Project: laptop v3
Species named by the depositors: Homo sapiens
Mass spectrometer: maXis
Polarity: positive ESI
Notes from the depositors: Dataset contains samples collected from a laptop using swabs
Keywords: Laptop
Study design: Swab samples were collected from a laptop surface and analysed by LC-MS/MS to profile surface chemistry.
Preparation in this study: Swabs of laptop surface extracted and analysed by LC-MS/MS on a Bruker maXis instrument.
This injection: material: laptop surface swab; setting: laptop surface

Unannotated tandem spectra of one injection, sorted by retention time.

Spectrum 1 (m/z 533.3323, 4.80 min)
121.0623 50
133.1037 33
184.0739 34
191.1094 40
195.1010 36
217.1444 36
249.1446 48
251.1262 33
251.1873 37
311.1958 33
317.1625 39
319.1471 36
319.1896 43
333.1645 42
335.1786 36
351.2063 35
393.2222 40
417.2192 58
435.2667 43
437.3007 35
447.2567 42
471.2631 37
475.2878 33
517.3126 49
519.3115 35
531.2854 100
531.3380 36
531.3640 54

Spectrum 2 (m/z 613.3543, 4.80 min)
91.0543 39
95.0126 42
107.0844 55
121.1012 73
131.0843 36
165.0903 69
171.0972 45
181.0478 41
188.1102 35
197.1561 38
208.1019 53
227.1269 52
267.1088 41
269.1417 45
304.1436 39
317.0741 36
351.2261 49
363.2104 54
367.2002 48
425.2554 39
427.2296 42
457.2805 39
500.2574 65
594.3338 48
610.3389 67
610.3732 54
611.3383 95
613.3452 100

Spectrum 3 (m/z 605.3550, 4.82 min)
109.1048 41
119.0861 32
125.0924 71
135.0774 29
153.0874 31
155.1036 36
163.1119 30
171.0986 42
221.1064 26
226.1120 30
227.1273 45
249.1482 26
251.1244 32
265.1527 36
267.1598 41
277.1769 35
321.1926 33
349.1980 35
369.2346 30
370.2227 29
393.2177 37
405.2339 32
419.2388 27
491.2755 28
503.2925 27
602.3210 46
603.3831 100
605.3480 73

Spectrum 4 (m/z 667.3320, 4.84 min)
125.0932 22
133.0617 24
135.0808 18
142.0768 18
143.0851 18
145.1041 18
171.1003 24
173.0941 18
184.0755 23
186.1391 19
209.1139 19
247.1261 20
251.1288 21
393.2355 20
397.2525 19
421.2184 18
423.1958 26
437.1997 18
437.2542 18
477.2801 19
479.2253 38
493.2301 25
509.3277 19
609.2346 23
664.4186 24
665.3259 33
665.3990 38
667.3329 100

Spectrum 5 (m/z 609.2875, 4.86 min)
107.0832 15
125.1024 18
147.1220 19
169.1038 26
187.1111 15
193.1333 15
197.0804 17
205.1269 19
209.0775 31
210.0733 27
211.0935 23
223.1414 19
227.1280 21
309.1652 15
349.1971 15
367.2683 16
419.2422 14
420.2521 19
421.1884 16
423.2081 63
435.2587 19
495.2555 15
511.2616 17
595.3557 18
606.3901 26
607.3375 44
607.3722 67
609.2926 100

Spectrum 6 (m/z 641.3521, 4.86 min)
86.0368 18
121.0692 18
121.0987 17
125.0938 21
135.0798 15
141.0101 14
151.0727 17
151.1089 18
165.0883 26
167.1069 16
171.1034 17
191.1088 17
205.1200 18
227.1313 22
245.1428 19
265.1408 26
335.2402 18
409.2069 15
409.2743 35
423.2448 15
453.2400 26
455.2298 17
581.3477 15
638.3173 16
638.3970 17
639.3403 89
639.3850 38
641.3475 100

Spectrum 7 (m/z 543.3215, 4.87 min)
97.0654 42
99.0950 29
105.0699 54
107.0858 48
111.0443 43
123.0801 49
131.0784 31
146.1036 31
147.0834 45
165.0895 41
165.1232 38
171.1018 36
191.1390 35
217.1247 37
221.0848 39
249.1418 29
275.1599 31
286.1673 31
293.1999 32
319.1839 39
333.1718 37
355.1507 34
363.2112 42
385.2478 40
407.9294 29
427.2122 30
431.2829 42
541.3072 100

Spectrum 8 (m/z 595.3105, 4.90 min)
107.0881 12
121.1028 13
123.0801 10
147.1145 12
149.0623 12
166.1250 14
167.1054 11
171.1036 10
193.0832 12
193.1221 23
209.0789 38
209.1049 14
211.1377 10
217.1257 10
227.1250 11
241.1450 11
349.1936 10
351.2166 12
353.2349 11
354.1775 12
377.1972 13
391.2412 11
407.2041 15
409.2188 12
435.1992 12
435.2652 11
593.3408 22
595.3090 100

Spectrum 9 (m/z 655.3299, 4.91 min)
117.0703 29
149.0958 32
155.1038 34
163.1163 25
171.1012 31
184.0740 23
211.0888 35
227.1279 21
241.0966 25
251.1150 23
336.1843 32
339.1854 31
397.2061 23
408.2502 19
409.2171 28
415.1692 24
423.2417 28
437.2208 25
439.2417 31
453.2465 23
465.2563 25
467.2167 44
593.3496 27
637.3262 22
638.3257 27
639.3419 20
653.3448 85
655.3271 100

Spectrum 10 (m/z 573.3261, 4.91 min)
105.0718 29
109.0633 26
123.0797 31
125.0945 31
141.0896 32
151.1070 28
171.1036 90
177.1259 23
223.0925 25
227.1263 100
243.1216 24
245.1378 65
265.1834 30
267.1627 29
275.1261 27
279.1632 22
363.2171 23
369.2236 41
377.1908 22
385.2122 22
386.2214 37
387.2447 26
414.2207 29
419.2439 52
461.2581 36
557.2858 29
570.3392 29
571.3297 40

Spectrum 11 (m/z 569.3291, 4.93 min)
107.0815 14
121.0987 15
123.0395 14
123.0823 22
135.0816 13
171.1013 23
183.1010 28
191.1089 13
193.1250 14
217.1404 14
225.1158 12
227.1260 23
259.2078 12
293.2112 10
296.6791 11
299.1244 13
359.2467 11
367.2243 11
381.2233 28
382.2255 15
394.2084 11
409.2195 32
411.2267 15
566.3707 20
567.2873 21
567.3006 18
567.3475 69
569.3273 100

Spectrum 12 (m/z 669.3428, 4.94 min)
107.0832 12
109.0623 12
123.0836 14
163.1166 13
171.1004 13
175.1085 11
179.1039 12
184.0752 13
193.1259 13
203.1092 12
209.1203 13
211.0908 24
213.1084 13
227.1259 12
247.1229 13
251.1269 20
267.1247 12
307.1576 14
307.1692 13
364.1813 14
367.2067 13
423.1988 23
437.2408 17
455.2228 19
479.2254 17
481.2458 20
667.3339 89
669.3492 100

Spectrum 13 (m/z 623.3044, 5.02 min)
121.1068 8
123.0785 8
135.0831 9
149.0897 8
151.1099 9
153.0923 8
161.0969 9
169.1293 8
184.0762 10
205.1281 7
209.0786 8
211.0958 7
212.0925 7
294.1877 7
309.1984 7
321.1427 9
380.2426 9
381.2109 9
433.2371 7
435.1973 23
437.2132 17
463.2606 10
477.2831 11
620.3278 7
620.3860 9
621.3094 15
621.3871 20
623.3052 100

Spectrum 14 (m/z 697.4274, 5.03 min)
109.1040 9
111.0441 10
145.1004 12
179.1412 10
181.1216 11
201.1521 10
211.0582 12
227.1284 12
239.1070 9
267.1238 13
292.1573 9
321.1912 11
379.2429 10
439.2325 9
443.2898 9
491.3088 20
495.2989 10
507.3149 9
509.3216 26
579.3419 9
595.3328 11
677.3710 9
694.4075 9
694.4464 9
695.3688 16
695.4067 17
695.4473 18
697.4249 100

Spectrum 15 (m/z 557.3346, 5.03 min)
95.0840 54
107.0858 75
117.0708 45
119.0841 56
121.0960 62
145.0998 52
153.0953 44
163.1089 40
171.1004 100
175.1083 59
179.1044 74
211.1291 46
227.1275 84
236.1403 51
245.1339 55
249.1501 43
279.1890 44
305.1642 54
315.1573 46
321.2035 39
335.1837 43
359.1933 43
401.2174 49
445.2499 43
503.3134 43
555.2955 44
555.3421 53
557.3320 80

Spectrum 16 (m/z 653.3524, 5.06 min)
99.0436 15
109.0624 18
123.0827 18
133.1010 17
151.1120 13
157.0895 16
167.1110 17
171.0999 13
197.1343 15
199.0570 13
207.1028 13
211.0910 14
219.1370 15
227.1287 31
247.1391 17
267.1207 20
309.1655 15
335.1878 29
336.2006 15
337.0960 16
337.2303 19
393.2198 16
409.2196 22
465.2437 16
650.3737 13
651.3523 40
651.4193 19
653.3519 100

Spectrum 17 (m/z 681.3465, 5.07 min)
107.0850 6
119.0818 6
121.0985 5
125.0981 6
147.1183 4
171.1001 9
184.0749 6
211.0938 10
221.1114 5
227.1335 8
251.1182 5
255.1378 4
267.1201 18
309.1259 5
337.2047 4
341.1970 6
349.1917 4
359.2242 5
393.2206 5
437.2190 10
449.2356 5
493.2414 17
678.3772 5
678.4210 4
679.3358 6
679.3700 8
679.4380 8
681.3488 100

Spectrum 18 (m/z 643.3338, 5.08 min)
107.0814 23
117.0683 25
149.0928 26
171.0987 31
181.0556 23
189.1030 23
189.1236 25
191.1046 30
209.0479 24
213.1112 37
215.1150 23
227.0605 66
227.1274 100
228.0620 28
233.0774 28
245.0723 25
245.1355 35
283.0854 25
307.1988 25
317.2130 23
333.2204 28
359.2343 24
375.2129 27
453.1763 62
455.2294 22
471.1749 27
641.2931 56
641.3708 30

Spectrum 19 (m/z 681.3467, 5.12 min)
105.0688 8
125.0985 6
153.1273 7
159.0813 5
161.0968 7
171.1017 9
184.0733 12
189.0841 6
191.1050 6
205.1215 5
209.1234 7
211.0967 16
227.0705 5
227.1258 12
267.1187 23
268.1199 5
283.1851 6
305.1368 13
337.2339 8
367.1494 5
437.2174 16
493.2411 27
494.2476 10
678.3888 8
679.3777 9
679.4231 5
679.4325 8
681.3473 100

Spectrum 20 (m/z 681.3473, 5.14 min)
107.0854 14
109.0964 9
125.0936 17
135.1185 9
163.1104 15
171.1004 12
181.1214 19
184.0759 11
187.1144 10
189.1152 9
191.1074 9
193.1266 9
211.0954 10
267.1211 16
290.2092 9
305.1261 14
337.2340 12
363.2048 9
377.2303 11
397.2203 16
438.2198 11
461.2491 9
493.2419 42
494.2357 16
679.3508 11
679.3631 20
679.4133 25
681.3461 100

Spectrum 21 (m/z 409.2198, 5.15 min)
51.9353 13
95.0872 12
97.0313 12
105.0732 12
109.0662 13
111.0755 23
118.0405 15
123.0770 14
141.0973 16
145.0597 16
149.0187 13
163.0818 13
165.1015 15
175.1529 14
177.9535 15
184.0904 12
188.0695 14
203.1678 12
205.0940 14
223.1143 13
223.1411 12
229.0519 16
230.1305 12
240.0568 12
252.1478 12
254.1459 13
407.2426 14
409.2147 100

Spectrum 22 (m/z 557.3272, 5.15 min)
107.0842 42
125.0961 39
127.0416 30
131.0823 85
139.0429 31
160.1217 30
171.0998 46
175.1135 37
177.1267 46
197.1295 42
199.1471 35
207.1022 40
227.1198 54
245.1356 43
246.1400 32
257.2396 33
277.1572 45
317.1665 37
335.2258 36
345.2081 37
399.2188 33
403.2515 30
419.2294 30
501.2806 30
543.2883 33
554.3185 40
555.3272 55
557.3251 100

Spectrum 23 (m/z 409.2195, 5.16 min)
106.0722 8
109.0999 9
116.0892 10
118.0859 10
144.0914 15
174.0547 8
176.1623 9
179.1093 11
187.1599 9
188.1241 8
197.1248 8
213.1681 9
219.1375 8
221.1240 10
229.0476 10
235.1803 9
288.1754 9
288.2024 9
299.1537 10
321.2128 10
323.1544 9
353.1983 12
377.2227 9
382.1645 8
393.2206 9
406.1437 10
407.2394 11
409.2212 100

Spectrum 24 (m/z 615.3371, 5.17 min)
125.0970 48
135.0786 20
139.1117 25
151.1087 26
153.0938 20
155.1049 22
161.0996 23
171.1000 21
227.1288 100
240.1291 34
253.1424 35
261.1017 27
277.1841 26
333.1926 25
335.1891 29
351.2102 22
363.2108 26
391.2194 27
409.2236 56
410.2315 23
411.2405 24
427.2338 47
477.2751 20
503.2975 38
595.3078 26
612.3473 46
613.3284 68
615.3362 28

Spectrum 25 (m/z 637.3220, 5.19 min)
95.0498 18
105.0684 16
109.0627 13
109.0959 14
135.1113 13
165.0968 21
171.1113 18
227.1280 17
253.1257 20
293.1389 17
332.1893 13
335.1833 15
335.2188 13
369.2714 16
391.2485 15
393.2291 17
409.2533 15
419.2369 26
433.2523 14
449.2207 15
461.2523 13
463.2571 15
581.2689 15
617.4019 14
634.3672 18
635.3685 43
635.4222 28
637.3220 100

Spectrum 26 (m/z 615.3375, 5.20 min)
165.0859 31
165.9819 28
167.1085 43
171.0981 43
191.1048 36
195.1378 39
227.1313 42
235.1151 30
249.1082 29
253.1448 38
277.1750 38
277.2207 28
315.1979 30
333.2016 37
347.2083 28
353.2075 37
369.1549 29
391.2025 31
412.2988 35
415.2292 35
419.2346 28
425.2749 28
427.2421 33
475.2865 33
561.3406 28
613.3399 49
613.3995 53
615.3449 100

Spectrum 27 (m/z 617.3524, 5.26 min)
97.1056 42
121.0980 65
125.0957 28
135.0793 29
153.0928 35
171.1030 46
175.0795 29
185.1175 38
189.1093 30
227.1285 81
241.1429 67
242.1474 32
251.1267 30
261.1093 41
281.1740 29
333.2064 29
363.2352 28
379.2072 28
397.2202 41
401.2207 27
411.2397 85
415.2299 44
425.2661 28
429.2454 35
433.2572 31
614.3876 32
615.3571 100
617.3606 86

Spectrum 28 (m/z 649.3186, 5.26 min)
95.0838 16
177.0901 14
193.1199 16
209.0786 19
213.1208 15
223.0908 17
223.1441 13
249.1075 22
249.1416 19
265.1468 17
277.1818 15
291.1592 14
305.1369 15
309.1652 17
319.1956 16
333.1730 22
335.2166 15
341.2058 14
378.2566 17
433.2439 14
447.2232 18
461.2161 34
477.2367 14
531.3309 19
634.3588 14
647.3375 28
647.4105 52
649.3219 100

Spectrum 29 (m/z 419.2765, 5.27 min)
105.0753 8
109.0626 8
130.0627 9
133.0664 9
140.9628 10
151.0575 10
156.0568 10
162.0980 8
165.0940 9
170.0617 10
171.0381 11
178.1580 8
189.9888 8
197.1062 10
222.0970 9
229.0822 10
232.1805 9
237.1668 8
239.0814 9
249.1530 10
251.0460 11
304.1546 12
305.1865 10
307.1876 12
311.1438 14
350.3702 9
417.2600 14
419.2741 100

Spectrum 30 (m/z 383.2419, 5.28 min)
102.1044 10
105.0668 15
107.0823 15
107.1070 10
109.0812 11
123.0763 10
124.0525 9
133.0994 10
144.8109 10
145.1005 10
147.0061 12
153.0877 16
165.0910 100
165.1288 16
166.0952 20
167.0954 18
181.1217 15
184.0744 18
193.1219 20
203.1403 10
211.1438 10
224.0392 12
229.1003 11
269.1176 10
292.1996 11
313.1778 10
381.2433 9
383.2395 16

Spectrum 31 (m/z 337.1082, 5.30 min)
49.9119 10
105.0349 37
106.0313 12
128.0642 11
143.0802 10
148.9823 12
152.0781 11
159.0140 10
160.9916 24
165.0197 12
167.0310 10
176.1042 11
178.9922 10
179.9725 15
192.1131 12
194.1442 10
195.0373 11
197.0206 11
203.0999 11
205.1538 12
227.0649 12
229.1151 11
258.8878 10
317.1700 10
325.1129 11
335.1908 15
335.2308 10
337.1040 100

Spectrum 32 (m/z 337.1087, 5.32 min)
91.0582 7
93.0151 5
104.1153 6
105.0337 13
106.0385 6
107.0328 6
107.0883 6
110.9687 6
111.0399 5
131.0805 5
145.1004 6
149.0650 7
157.0966 5
160.9897 13
161.0076 7
161.9945 6
163.0791 5
170.9521 5
173.0279 7
175.0609 6
182.0055 6
193.0209 5
211.0477 7
250.0511 7
252.1622 6
315.1759 6
335.1741 6
337.1044 100

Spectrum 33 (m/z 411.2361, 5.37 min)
115.0504 8
131.0829 7
142.0708 7
144.0271 7
150.1083 7
151.0746 8
159.1220 7
165.1170 7
165.1451 7
175.0768 7
178.8886 7
181.1001 10
185.1632 8
201.1438 7
204.1129 8
209.1462 8
212.0896 7
224.1002 7
227.0643 7
232.1077 8
237.0320 7
237.1422 7
261.1838 7
267.1334 7
287.0526 9
293.2304 11
299.1918 7
411.2336 100

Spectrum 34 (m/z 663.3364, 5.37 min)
107.0886 6
125.0938 10
126.0977 6
135.1167 10
165.0889 7
171.1038 10
187.1101 5
193.1219 5
201.1616 5
211.0933 7
221.1344 6
227.1258 7
235.1598 6
249.1106 44
337.1040 7
347.1422 5
349.1954 6
403.2399 8
407.2282 5
437.2131 16
453.2502 6
475.2262 32
476.2310 12
603.3904 7
649.3969 5
661.3218 6
661.3990 16
663.3336 100

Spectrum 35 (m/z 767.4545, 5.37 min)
107.0844 6
125.0961 12
137.1008 7
141.0859 6
169.1001 6
171.0991 6
175.1136 7
184.0736 9
210.1149 6
211.0965 13
213.0407 6
227.1286 13
285.1406 6
353.2310 23
361.1925 7
409.2153 7
411.2308 10
415.2266 10
437.2135 18
438.2192 6
441.2132 6
579.3492 30
579.4098 7
580.3480 14
749.4229 8
764.4262 6
765.4320 21
767.4550 100

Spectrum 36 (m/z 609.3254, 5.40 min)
97.0667 12
125.0970 11
146.1155 10
151.1145 11
163.0778 9
171.1137 10
185.1123 15
227.1252 12
230.1579 10
265.1346 11
293.2076 11
339.2568 19
349.1914 17
351.2170 12
365.1908 18
409.2231 9
421.2141 28
422.2304 11
423.2171 12
438.2117 10
449.2481 10
481.2262 10
495.2613 9
501.3200 9
606.3464 10
607.3488 29
607.3888 17
609.3248 100

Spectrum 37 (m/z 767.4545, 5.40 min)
119.0868 22
133.0979 23
151.1073 19
163.0731 20
168.1483 20
171.1014 25
189.1018 21
227.1288 35
253.1508 18
303.1954 20
335.2099 18
351.2566 18
353.2289 22
387.2309 18
391.2362 21
411.1869 22
437.2101 24
455.2322 33
464.2459 20
511.3360 23
523.2986 19
577.3387 19
579.3434 41
615.3425 20
763.4306 26
764.4283 25
765.4350 45
767.4499 100

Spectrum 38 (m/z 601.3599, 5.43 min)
111.0756 42
123.1143 35
125.0996 61
133.0962 32
153.0924 44
169.1118 47
185.0711 31
201.1456 33
209.0915 37
215.1439 33
227.1272 100
228.1286 42
241.1395 35
261.0850 32
293.1792 33
293.2132 35
349.1951 35
389.1907 33
397.2244 33
401.2458 35
413.2558 87
415.2407 32
487.2687 32
565.3356 36
598.3211 35
599.3313 55
599.3943 51
601.3657 95

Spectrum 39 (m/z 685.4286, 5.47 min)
111.0755 16
133.1018 15
151.0768 14
151.1132 16
159.0747 16
179.1046 16
187.1080 16
209.0783 19
210.1161 20
211.0881 14
217.1216 15
219.1461 15
236.1569 17
277.1470 16
302.1288 21
309.1662 14
331.1797 14
345.2300 17
355.2136 14
357.2049 17
379.2388 15
416.2292 18
425.1793 17
457.2508 16
649.3596 15
682.3472 15
683.3821 33
685.4274 100

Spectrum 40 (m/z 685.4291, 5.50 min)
105.0682 7
119.0845 28
121.1028 13
125.0932 11
147.1159 8
161.0970 10
171.1039 8
171.1221 7
199.1034 8
221.1363 11
223.1710 8
227.1228 12
295.1571 9
313.1952 9
326.2069 8
373.1978 9
373.2245 11
375.2111 9
379.2314 8
389.1894 11
433.2868 8
433.3158 8
456.2313 10
495.2792 8
511.3361 8
682.3944 10
683.3888 39
685.4310 100

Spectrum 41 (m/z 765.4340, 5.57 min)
125.0939 17
209.1195 12
211.0951 15
221.1110 10
227.1286 23
249.1085 9
267.1543 10
293.2074 11
323.1470 13
329.1078 10
337.1938 11
341.1590 9
351.2142 18
354.2400 11
421.2296 16
437.2231 17
452.2686 12
456.2208 10
457.2783 12
577.3347 22
579.3519 11
609.3600 12
610.3196 13
611.2889 10
611.3872 10
761.4444 13
763.4298 22
765.4360 100

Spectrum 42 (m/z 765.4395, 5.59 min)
125.0944 10
137.0927 9
139.1084 12
149.0623 11
151.1052 10
165.0849 12
193.1230 11
207.0982 13
211.0942 21
227.1285 9
251.1231 13
263.1248 12
267.1265 9
275.1985 10
347.2168 9
351.2132 16
352.2164 11
353.2285 9
437.2116 19
489.2637 13
518.3271 16
577.3262 23
578.3259 11
579.3474 17
605.3539 10
763.4247 37
763.4686 16
765.4336 100

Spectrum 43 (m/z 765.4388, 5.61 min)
107.0856 13
125.0938 22
147.0792 11
155.1003 12
171.1035 11
209.0797 11
211.0934 19
223.0923 11
227.1239 12
269.1321 14
307.1646 13
331.1908 11
351.2072 15
353.2218 11
403.2352 16
415.2217 17
437.2074 32
447.2650 11
455.2189 16
459.2316 18
495.3475 16
577.3319 23
579.3510 23
579.4081 13
761.4384 15
762.3895 13
763.4509 30
765.4418 100

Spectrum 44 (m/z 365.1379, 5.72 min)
105.0330 16
105.0670 6
121.0712 7
129.0713 6
145.1004 7
147.1170 9
147.9792 6
148.9847 9
165.0335 6
165.0862 7
167.0310 6
173.0952 8
183.1555 7
188.1213 7
207.0264 11
211.1060 8
223.0253 6
243.1041 11
245.0795 7
246.1082 6
252.0896 6
265.2030 6
309.1614 6
315.9848 6
319.1917 6
331.1383 6
363.2643 6
365.1360 100

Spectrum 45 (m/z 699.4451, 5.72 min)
107.0831 5
125.0982 5
151.1140 5
184.0761 3
191.1057 4
211.0917 3
213.1207 5
227.1277 14
228.1243 4
261.1910 4
269.1943 4
357.1963 4
359.2205 5
361.1974 8
361.2292 7
365.1382 10
366.1392 4
407.2090 3
417.3154 4
511.3334 7
512.3397 5
637.3817 4
655.3477 4
679.4142 7
681.4286 6
696.4145 4
697.4254 14
699.4443 100

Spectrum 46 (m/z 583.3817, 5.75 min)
101.8735 14
108.9608 18
109.0625 14
124.9904 14
127.0776 14
135.1154 14
167.1030 19
173.1417 15
243.1156 17
245.0707 15
246.1520 16
254.1175 15
255.1297 15
257.1443 16
261.1430 15
275.1669 18
291.2112 22
365.1478 15
381.1988 15
440.2226 16
455.2765 20
460.2411 20
465.1770 16
508.2846 14
563.3788 21
566.3919 15
581.3683 63
583.3773 100

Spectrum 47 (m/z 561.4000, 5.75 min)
119.0852 41
125.0933 52
143.1241 41
145.1065 51
157.0956 60
171.0976 80
171.1153 46
179.1040 67
207.0980 51
221.1487 50
227.1258 100
228.1316 65
245.1392 83
265.1378 77
277.1824 53
291.1937 42
345.2017 56
346.2047 73
347.2158 71
355.2884 47
377.1877 46
387.2204 52
403.2465 76
421.2678 42
445.2680 50
449.2782 41
489.2941 44
559.3528 99

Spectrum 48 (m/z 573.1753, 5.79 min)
85.0749 6
105.0733 10
107.0862 8
109.0659 8
146.1060 8
149.0633 9
151.1188 8
161.9008 8
173.1380 8
183.0697 6
229.0704 6
233.0764 12
261.1124 9
333.1719 7
351.2196 8
375.2156 6
381.0942 8
385.2333 16
399.2334 7
401.2234 11
401.2542 7
417.2498 7
428.7714 6
451.1328 12
487.2758 8
515.2936 8
571.3232 11
573.1745 100

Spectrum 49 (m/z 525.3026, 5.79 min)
115.0590 8
121.1633 8
123.0453 10
133.0978 10
147.1143 10
153.0879 8
159.1171 8
161.0972 12
177.1372 8
184.0751 11
186.0763 8
192.1410 8
197.1510 9
209.1723 8
220.1811 8
243.0456 8
246.2209 8
261.1359 8
277.1279 8
277.2127 8
293.1967 9
296.2073 8
311.1581 8
452.3077 8
487.3548 9
522.3096 9
523.3286 16
525.3060 100

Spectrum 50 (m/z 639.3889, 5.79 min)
105.0706 24
107.0908 18
109.1006 26
111.1491 13
121.0999 16
139.0736 13
145.1021 21
163.0464 11
173.1229 15
177.1261 15
184.0755 15
189.1257 12
215.1792 14
241.1593 14
267.1606 14
295.1920 12
335.1620 16
336.2386 11
365.1326 15
436.2354 16
437.2826 12
451.3001 15
503.3511 11
622.3697 13
636.3465 16
637.3454 22
637.3991 24
639.3848 100

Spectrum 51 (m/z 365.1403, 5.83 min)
77.1002 2
105.0331 16
119.0884 2
142.9844 2
145.0094 2
145.1004 2
149.9060 2
154.9631 2
157.0892 2
158.0652 2
160.9930 3
163.0767 5
175.0451 2
179.0082 2
179.9992 2
182.9941 2
188.0859 2
202.1262 3
213.8480 2
219.1284 2
221.1171 2
224.1432 2
243.1007 7
249.0963 2
252.8132 2
293.0490 2
363.2411 3
365.1372 100
